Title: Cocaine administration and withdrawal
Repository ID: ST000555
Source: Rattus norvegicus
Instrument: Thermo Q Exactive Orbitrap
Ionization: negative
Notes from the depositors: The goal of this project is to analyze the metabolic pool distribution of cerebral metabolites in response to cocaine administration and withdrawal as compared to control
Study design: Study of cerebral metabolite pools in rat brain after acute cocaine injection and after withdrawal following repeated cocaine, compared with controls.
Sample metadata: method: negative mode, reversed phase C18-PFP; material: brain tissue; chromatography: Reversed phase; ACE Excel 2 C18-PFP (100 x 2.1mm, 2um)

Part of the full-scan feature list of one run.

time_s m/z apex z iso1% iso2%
350 684.5 6.6e3 - - -
350 750.9 6.0e3 - - -
350 158.0 6.0e3 - - -
351 688.7 1.6e4 - - -
351 971.8 1.1e4 - - -
351 985.9 9.3e3 - - -
351 994.5 8.5e3 - - -
351 961.7 8.4e3 - - -
351 952.8 1.1e4 - - -
351 845.7 9.8e3 - - -
351 975.0 7.8e3 - - -
351 827.9 7.7e3 1 72 -
351 949.7 6.7e3 - - -
351 651.7 5.9e3 - - -
352 957.4 3.8e4 - - -
352 864.3 2.1e4 1 34 -
352 905.5 1.3e4 - - -
352 933.4 1.1e4 - - -
352 782.6 7.2e3 - - -
352 976.6 7.0e3 - - -
352 399.3 5.7e3 - - -
352 885.5 3.2e4 - - -
352 978.2 2.1e4 - - -
352 932.7 1.4e4 - - -
352 892.7 1.3e4 - - -
352 623.4 1.2e4 1 34 -
352 731.4 1.1e4 - - -
352 945.7 1.1e4 1 67 -
352 685.0 5.3e3 - - -
352 356.9 3.7e4 1 29 -
352 400.3 2.6e4 - - -
352 952.3 2.1e4 - - -
352 960.2 2.0e4 - - -
352 934.4 1.5e4 1 80 -
352 944.4 1.5e4 - - -
352 402.0 1.1e4 - - -
352 919.1 9.0e3 - - -
352 995.0 8.0e3 - - -
352 635.5 7.3e3 - - -
352 441.4 7.1e3 - - -
352 701.6 6.7e3 - - -
353 631.7 2.4e4 - - -
353 326.4 1.6e4 - - -
353 853.7 1.2e4 - - -
353 915.2 1.1e4 - - -
353 967.0 8.9e3 - - -
353 983.2 7.8e3 1 56 -
353 997.8 7.7e3 1 90 -
353 789.0 7.6e3 - - -
353 563.7 7.1e3 - - -
353 523.3 6.9e3 - - -
353 466.4 5.6e3 - - -
353 644.7 5.4e3 - - -
353 786.0 1.4e4 - - -
353 745.5 7.9e3 - - -
353 775.0 7.1e3 - - -
353 384.8 7.0e3 - - -
353 798.6 5.7e3 - - -
354 913.3 1.9e4 - - -
354 692.3 1.7e4 - - -
354 991.6 1.5e4 - - -
354 851.2 1.5e4 - - -
354 675.8 1.3e4 - - -
354 937.5 1.0e4 - - -
354 668.7 1.0e4 - - -
354 920.1 8.6e3 - - -
354 988.7 8.4e3 1 83 -
354 964.1 7.5e3 - - -
354 764.7 6.1e3 - - -
354 596.2 2.8e4 - - -
354 658.7 2.6e4 - - -
354 883.5 2.4e4 - - -
354 582.2 2.2e4 1 44 -
354 786.5 1.3e4 1 62 -
354 598.4 1.0e4 - - -
354 748.6 9.7e3 - - -
354 636.7 9.2e3 - - -
354 393.8 8.4e3 - - -
354 922.0 8.2e3 1 80 -
354 744.3 7.8e3 - - -
354 702.5 7.4e3 - - -
354 299.3 6.9e3 - - -
354 707.8 6.5e3 - - -
354 880.4 6.2e3 - - -
354 507.8 5.7e3 - - -
355 382.3 1.7e4 1 30 -
355 940.7 1.5e4 - - -
355 307.3 1.1e4 - - -
355 185.1 1.1e4 - - -
355 715.3 1.0e4 - - -
355 752.0 9.5e3 - - -
355 907.1 9.0e3 - - -
355 705.5 7.1e3 - - -
355 577.0 5.7e3 - - -
355 364.2 5.4e3 - - -
355 846.8 2.9e4 - - -
355 337.4 2.5e4 - - -
355 622.8 2.1e4 1 57 -
355 924.1 1.8e4 - - -
355 719.6 1.2e4 - - -
